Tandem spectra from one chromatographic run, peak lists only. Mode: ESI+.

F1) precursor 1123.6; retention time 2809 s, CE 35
994.5, 7
995.6, 5
1037.6, 3
1038.7, 3
1065.6, 100
1066.6, 67
1067.7, 19
1095.6, 4
1096.7, 2
1105.6, 25
1106.7, 16
1107.7, 4

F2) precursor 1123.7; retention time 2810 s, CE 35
863.5, 3
994.6, 8
995.6, 5
1037.6, 4
1038.6, 3
1065.6, 100
1066.7, 58
1067.6, 21
1095.7, 3
1096.7, 2
1105.7, 24
1106.7, 17
1107.7, 6

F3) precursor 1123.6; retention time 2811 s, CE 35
863.4, 2
994.6, 7
995.6, 4
1037.6, 3
1038.6, 2
1065.7, 100
1066.6, 57
1067.6, 18
1095.6, 4
1105.6, 23
1106.7, 16
1107.7, 4

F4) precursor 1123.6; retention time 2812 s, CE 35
863.5, 2
994.6, 8
995.6, 5
1037.6, 3
1038.6, 4
1065.6, 100
1066.6, 61
1067.6, 17
1095.7, 4
1096.7, 2
1105.7, 27
1106.6, 15
1107.7, 5

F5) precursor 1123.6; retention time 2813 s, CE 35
863.5, 3
994.6, 6
995.5, 4
1037.5, 4
1065.6, 100
1066.6, 64
1067.6, 18
1095.6, 3
1096.7, 2
1105.6, 21
1106.7, 14
1107.7, 5

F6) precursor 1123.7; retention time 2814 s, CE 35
863.5, 3
994.6, 8
995.5, 4
1037.6, 3
1038.6, 3
1065.7, 100
1066.6, 59
1067.6, 18
1095.6, 4
1096.6, 3
1105.7, 24
1106.6, 15
1107.7, 5

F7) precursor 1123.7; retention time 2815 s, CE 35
898.6, 2
994.6, 8
995.6, 4
1037.7, 4
1038.7, 3
1065.6, 100
1066.7, 67
1067.7, 18
1095.6, 4
1096.6, 3
1105.7, 27
1106.6, 13
1107.6, 6

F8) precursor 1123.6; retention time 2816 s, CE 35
863.4, 3
898.5, 2
994.6, 8
995.6, 4
1037.7, 4
1038.7, 2
1065.6, 100
1066.6, 63
1067.7, 19
1095.6, 3
1096.6, 2
1105.6, 25
1106.6, 17
1107.7, 5

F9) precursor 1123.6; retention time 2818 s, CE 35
863.4, 3
994.6, 6
995.6, 4
1037.6, 3
1038.7, 2
1065.7, 100
1066.6, 58
1067.6, 16
1095.7, 3
1105.7, 20
1106.7, 15
1107.7, 5

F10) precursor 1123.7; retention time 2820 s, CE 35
863.5, 3
994.6, 8
995.5, 4
1037.6, 4
1065.6, 100
1066.7, 61
1067.7, 17
1095.6, 4
1105.6, 24
1106.7, 15
1107.7, 3

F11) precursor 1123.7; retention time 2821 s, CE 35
863.6, 3
898.5, 2
994.5, 8
995.6, 5
1037.6, 3
1038.7, 2
1065.6, 100
1066.6, 62
1067.7, 26
1095.5, 3
1096.7, 4
1105.6, 26
1106.6, 16
1107.7, 6

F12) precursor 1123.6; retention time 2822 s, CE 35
898.5, 2
994.5, 7
995.6, 4
1037.7, 4
1038.6, 2
1065.6, 100
1066.6, 59
1067.7, 19
1095.6, 2
1105.6, 23
1106.6, 17
1107.6, 6

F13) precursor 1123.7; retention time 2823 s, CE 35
863.4, 3
994.5, 7
995.6, 4
1037.6, 3
1038.7, 3
1065.6, 100
1066.6, 66
1067.7, 22
1095.7, 3
1105.7, 24
1106.7, 15
1107.8, 5

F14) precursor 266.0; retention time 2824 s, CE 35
249.1, 100

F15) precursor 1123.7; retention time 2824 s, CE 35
863.4, 3
994.6, 7
995.6, 6
1037.7, 3
1038.6, 3
1065.6, 100
1066.6, 64
1067.7, 17
1095.6, 4
1105.6, 25
1106.6, 14
1107.6, 6

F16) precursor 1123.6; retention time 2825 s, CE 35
863.4, 3
994.6, 8
995.6, 4
1037.6, 3
1038.6, 3
1065.5, 100
1066.6, 61
1067.7, 20
1095.6, 4
1105.6, 22
1106.6, 13
1107.7, 3

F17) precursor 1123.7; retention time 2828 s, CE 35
863.5, 3
994.5, 9
995.7, 5
1037.6, 4
1038.7, 3
1065.6, 100
1066.6, 63
1067.7, 20
1095.6, 4
1105.6, 24
1106.7, 17
1107.6, 5

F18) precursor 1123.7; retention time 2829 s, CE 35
994.6, 7
995.6, 5
1037.6, 3
1038.7, 3
1065.6, 100
1066.6, 60
1067.6, 20
1095.7, 2
1096.8, 3
1105.7, 22
1106.7, 15
1107.8, 5

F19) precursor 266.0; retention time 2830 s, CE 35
249.0, 100

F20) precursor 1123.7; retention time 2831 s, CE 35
863.5, 3
864.5, 2
898.6, 3
994.5, 6
995.6, 4
1037.5, 3
1038.6, 4
1065.6, 100
1066.6, 69
1067.6, 22
1095.6, 3
1096.7, 3
1105.7, 25
1106.7, 17
1107.7, 5

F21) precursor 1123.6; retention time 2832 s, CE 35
898.7, 2
994.6, 7
995.6, 5
1037.6, 5
1038.7, 3
1065.7, 100
1066.6, 60
1067.7, 19
1095.6, 4
1096.6, 3
1105.6, 21
1106.7, 11
1107.7, 5

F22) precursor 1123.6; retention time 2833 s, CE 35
863.4, 2
994.6, 8
995.6, 6
1037.7, 3
1038.7, 3
1065.6, 100
1066.6, 62
1067.6, 19
1095.7, 4
1096.7, 3
1105.7, 24
1106.7, 15
1107.7, 4

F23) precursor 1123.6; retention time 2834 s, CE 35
863.4, 2
898.5, 2
994.5, 7
995.6, 6
1037.8, 3
1038.7, 2
1065.6, 100
1066.6, 64
1067.7, 17
1095.6, 3
1096.6, 2
1105.6, 24
1106.6, 15
1107.7, 5

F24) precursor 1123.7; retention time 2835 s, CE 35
863.5, 3
994.6, 7
995.6, 3
1037.6, 3
1038.6, 3
1065.6, 100
1066.6, 62
1067.7, 18
1095.7, 3
1105.7, 24
1106.7, 15
1107.6, 4

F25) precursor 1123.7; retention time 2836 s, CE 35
994.5, 5
995.6, 5
1037.4, 4
1038.5, 2
1065.6, 100
1066.6, 59
1067.7, 21
1095.5, 4
1096.5, 2
1105.7, 22
1106.6, 17
1107.7, 5

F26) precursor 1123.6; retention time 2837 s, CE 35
994.6, 7
995.6, 4
1037.6, 3
1038.6, 3
1065.6, 100
1066.6, 64
1067.6, 16
1095.6, 4
1096.6, 2
1105.6, 25
1106.6, 17
1107.8, 5

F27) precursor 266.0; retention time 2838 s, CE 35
249.0, 100

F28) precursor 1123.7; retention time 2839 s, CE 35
863.4, 3
994.6, 9
995.7, 3
1037.8, 4
1038.6, 2
1065.6, 100
1066.6, 66
1067.6, 20
1095.6, 3
1096.7, 3
1105.6, 23
1106.7, 16
1107.7, 6

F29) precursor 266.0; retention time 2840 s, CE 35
249.1, 100

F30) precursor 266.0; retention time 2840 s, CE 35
249.1, 100

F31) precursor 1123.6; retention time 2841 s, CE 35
863.5, 3
898.5, 2
994.6, 9
995.6, 4
1037.7, 3
1038.6, 4
1065.6, 100
1066.6, 63
1067.7, 19
1096.6, 3
1105.7, 25
1106.7, 14
1107.7, 5

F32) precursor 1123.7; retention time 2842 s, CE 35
863.4, 4
994.6, 10
995.7, 4
1037.7, 4
1038.6, 2
1065.6, 100
1066.6, 67
1067.7, 21
1095.7, 4
1096.7, 3
1105.7, 25
1106.7, 16
1107.8, 6

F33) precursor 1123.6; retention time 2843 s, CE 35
863.5, 4
994.6, 7
995.6, 5
1037.6, 3
1038.7, 3
1065.6, 100
1066.6, 62
1067.7, 18
1095.6, 4
1105.6, 24
1106.7, 14
1107.7, 5

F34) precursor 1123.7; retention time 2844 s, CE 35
810.7, 2
863.4, 2
994.6, 7
995.6, 4
1037.7, 4
1038.7, 3
1065.6, 100
1066.6, 63
1067.7, 20
1095.7, 4
1096.7, 2
1105.6, 24
1106.7, 15
1107.7, 5

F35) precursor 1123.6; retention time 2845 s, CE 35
863.5, 2
898.5, 2
994.5, 9
995.6, 4
1037.7, 4
1038.7, 4
1065.6, 100
1066.6, 65
1067.7, 18
1095.6, 4
1105.6, 22
1106.6, 16
1107.7, 5

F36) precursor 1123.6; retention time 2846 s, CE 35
863.4, 3
994.5, 6
995.6, 3
1037.6, 5
1038.6, 2
1065.7, 100
1066.7, 62
1067.7, 15
1095.7, 3
1096.7, 3
1105.7, 24
1106.7, 16
1107.8, 5

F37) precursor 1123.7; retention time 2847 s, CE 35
863.4, 3
994.6, 8
995.6, 4
1037.6, 4
1038.6, 2
1065.6, 100
1066.6, 62
1067.6, 18
1095.6, 3
1096.7, 2
1105.7, 23
1106.6, 15
1107.6, 5

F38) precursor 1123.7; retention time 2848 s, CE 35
863.5, 2
994.6, 7
995.6, 5
1037.7, 4
1038.6, 2
1065.6, 100
1066.6, 61
1067.7, 18
1095.6, 3
1096.6, 2
1105.6, 20
1106.6, 15
1107.8, 6

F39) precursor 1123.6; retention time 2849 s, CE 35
863.5, 3
864.5, 2
948.5, 2
994.6, 6
995.6, 6
1037.6, 4
1038.6, 3
1065.6, 100
1066.6, 61
1067.6, 18
1095.6, 3
1096.7, 3
1105.7, 23
1106.7, 14
1107.7, 5

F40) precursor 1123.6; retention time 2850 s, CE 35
863.5, 2
994.6, 6
995.5, 4
1037.6, 3
1065.6, 100
1066.6, 63
1067.7, 19
1095.7, 3
1096.7, 3
1105.6, 22
1106.7, 15
1107.7, 5

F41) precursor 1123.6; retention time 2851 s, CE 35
994.6, 6
995.6, 4
1037.6, 3
1038.7, 2
1065.6, 100
1066.6, 55
1067.6, 17
1095.6, 3
1096.6, 2
1105.6, 22
1106.7, 14
1107.7, 5

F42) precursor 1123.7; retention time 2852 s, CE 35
863.4, 3
898.7, 2
994.6, 7
995.7, 5
1037.6, 3
1038.6, 2
1065.6, 100
1066.6, 68
1067.7, 23
1095.7, 4
1096.7, 3
1105.6, 25
1106.6, 15
1107.7, 6

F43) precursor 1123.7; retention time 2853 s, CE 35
863.5, 2
898.6, 2
994.6, 9
995.6, 5
1037.6, 3
1065.6, 100
1066.6, 57
1067.6, 22
1095.7, 3
1096.6, 2
1105.7, 21
1106.7, 14
1107.8, 6

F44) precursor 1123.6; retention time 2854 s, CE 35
863.5, 2
994.6, 8
995.6, 4
1037.6, 4
1038.7, 2
1065.6, 100
1066.7, 63
1067.7, 21
1095.6, 3
1096.6, 2
1105.7, 23
1106.7, 14
1107.9, 5

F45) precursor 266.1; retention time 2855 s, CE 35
249.0, 100

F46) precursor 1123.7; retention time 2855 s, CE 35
994.5, 7
995.6, 3
1037.7, 3
1038.6, 2
1065.6, 100
1066.7, 60
1067.6, 19
1095.6, 3
1105.7, 24
1106.6, 17
1107.6, 6

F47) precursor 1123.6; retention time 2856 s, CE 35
863.5, 2
994.6, 7
995.7, 4
1037.7, 3
1038.6, 2
1065.6, 100
1066.6, 60
1067.6, 18
1095.7, 3
1096.7, 2
1105.6, 24
1106.7, 15
1107.7, 3

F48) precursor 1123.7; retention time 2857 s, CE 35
863.5, 3
994.6, 8
995.5, 4
1037.6, 4
1038.7, 3
1065.6, 100
1066.6, 64
1067.8, 20
1095.6, 3
1096.7, 3
1105.6, 26
1106.7, 15
1107.7, 4

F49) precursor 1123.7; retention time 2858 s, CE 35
863.4, 3
898.5, 2
994.6, 7
995.6, 4
1037.6, 4
1038.7, 3
1065.7, 100
1066.6, 68
1067.7, 19
1095.7, 4
1096.7, 3
1105.6, 27
1106.7, 16
1107.8, 5

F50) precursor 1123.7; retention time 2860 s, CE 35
863.5, 2
898.5, 2
994.6, 9
995.6, 3
1037.7, 2
1038.7, 2
1065.6, 100
1066.6, 60
1067.6, 19
1095.6, 4
1105.6, 24
1106.7, 14
1107.8, 5

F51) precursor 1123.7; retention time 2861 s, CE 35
863.5, 3
994.5, 8
995.5, 5
1037.6, 4
1038.7, 2
1065.6, 100
1066.6, 58
1067.6, 19
1095.6, 3
1096.6, 2
1105.6, 24
1106.7, 15
1107.7, 4

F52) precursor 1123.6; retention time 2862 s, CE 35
863.6, 3
994.5, 8
995.6, 5
1037.5, 2
1038.6, 3
1061.8, 2
1065.6, 100
1066.6, 66
1067.7, 18
1095.7, 3
1105.6, 23
1106.6, 17
1107.7, 5

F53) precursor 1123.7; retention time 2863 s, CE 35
863.5, 2
898.5, 2
994.6, 6
995.6, 5
1037.7, 3
1065.6, 100
1066.6, 60
1067.6, 19
1095.5, 3
1105.6, 21
1106.6, 16
1107.5, 4

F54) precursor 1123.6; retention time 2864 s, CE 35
863.5, 2
994.6, 7
995.6, 4
1037.6, 3
1038.6, 3
1065.6, 100
1066.7, 59
1067.7, 18
1095.7, 4
1105.6, 23
1106.7, 17
1107.7, 5

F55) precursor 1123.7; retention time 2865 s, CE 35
863.4, 2
898.5, 2
994.6, 8
995.6, 4
1037.7, 3
1038.6, 3
1065.6, 100
1066.7, 60
1067.6, 20
1095.6, 3
1096.6, 2
1105.7, 22
1106.7, 17
1107.9, 5

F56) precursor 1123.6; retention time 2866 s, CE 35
863.5, 3
994.6, 8
995.6, 6
1037.6, 4
1038.6, 3
1065.6, 100
1066.6, 67
1067.6, 19
1095.6, 3
1105.6, 27
1106.6, 16
1107.7, 6

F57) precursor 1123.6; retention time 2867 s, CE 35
863.4, 3
864.5, 2
994.5, 7
995.5, 4
1037.6, 4
1065.6, 100
1066.7, 61
1067.7, 20
1095.6, 3
1096.6, 2
1105.6, 28
1106.6, 14
1107.6, 7

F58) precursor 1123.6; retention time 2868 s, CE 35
898.5, 2
994.6, 7
995.7, 5
1037.7, 3
1038.6, 2
1065.6, 100
1066.6, 60
1067.6, 21
1095.6, 3
1096.8, 2
1105.7, 24
1106.7, 16
1107.8, 5

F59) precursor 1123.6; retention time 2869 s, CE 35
863.4, 2
994.6, 8
995.6, 5
1037.6, 4
1038.5, 2
1061.8, 2
1065.6, 100
1066.6, 67
1067.6, 17
1095.7, 4
1096.7, 3
1105.7, 24
1106.7, 15
1107.6, 5

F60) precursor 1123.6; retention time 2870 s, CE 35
863.5, 2
898.6, 2
994.5, 8
995.6, 5
1037.7, 4
1038.6, 3
1065.6, 100
1066.6, 65
1067.7, 20
1095.6, 3
1096.6, 3
1105.6, 26
1106.6, 16
1107.7, 4

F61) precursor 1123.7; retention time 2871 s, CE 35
863.6, 3
994.5, 6
995.5, 5
1037.6, 3
1038.7, 3
1061.9, 2
1065.6, 100
1066.6, 62
1067.6, 20
1095.5, 4
1105.7, 25
1106.7, 13
1107.6, 5

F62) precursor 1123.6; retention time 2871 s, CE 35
863.6, 3
898.6, 2
994.6, 9
995.6, 5
1037.7, 4
1038.7, 2
1065.6, 100
1066.6, 65
1067.6, 15
1095.6, 5
1096.7, 3
1105.6, 23
1106.6, 16
1107.6, 6

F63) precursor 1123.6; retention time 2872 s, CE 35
898.5, 2
994.6, 8
995.6, 5
1037.7, 3
1038.4, 2
1065.7, 100
1066.7, 62
1067.7, 21
1095.7, 3
1096.8, 3
1105.7, 21
1106.7, 17
1107.6, 6

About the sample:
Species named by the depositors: Lotus japonicus
Mass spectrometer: LTQ-FT (Thermo Fisher Scientific)
Sample: tissue: stem; organism: Lotus japonicus; ecotype: B-129
Data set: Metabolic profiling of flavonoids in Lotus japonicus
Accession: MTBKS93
